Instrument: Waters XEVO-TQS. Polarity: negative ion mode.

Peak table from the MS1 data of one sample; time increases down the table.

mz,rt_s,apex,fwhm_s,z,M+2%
305.111,385,1.3e7,14,-,-
304.663,385,1.2e7,22,-,-
147.198,385,1.2e7,47,-,-
146.558,385,1.1e7,37,-,-
304.599,385,1.1e7,20,-,-
304.535,385,9.9e6,22,-,-
134.262,385,6.2e6,12,-,-
226.477,385,5.3e6,22,-,-
160.198,385,5.2e6,8,-,-
305.047,387,1.4e7,14,-,-
304.919,387,1.3e7,20,-,-
304.791,387,1.2e7,14,-,-
304.855,387,1.2e7,22,-,-
304.983,387,1.2e7,20,-,-
305.175,387,1.1e7,27,-,-
305.239,387,1.1e7,20,-,-
304.471,387,9.4e6,18,-,-
305.303,387,8.6e6,24,-,-
336.935,387,8.2e6,18,-,-
147.326,387,7.4e6,39,-,-
225.197,387,6.5e6,29,-,-
146.430,387,5.6e6,29,-,-
226.990,387,3.8e6,55,-,-
224.492,389,6.6e6,63,-,-
336.679,389,6.2e6,16,-,-
337.511,389,5.7e6,14,-,-
324.257,392,1.3e7,10,-,-
337.191,392,1.0e7,14,-,-
337.063,392,9.8e6,14,-,-
336.807,392,9.5e6,14,-,-
336.871,392,9.2e6,18,-,-
336.743,392,9.1e6,16,-,-
337.383,392,9.0e6,14,-,-
337.447,392,9.0e6,10,-,-
337.127,392,8.4e6,16,-,-
182.996,392,6.7e6,24,-,-
255.485,392,6.4e6,12,-,-
455.772,394,1.2e7,10,-,-
424.847,394,1.2e7,10,-,-
455.836,394,1.2e7,10,-,-
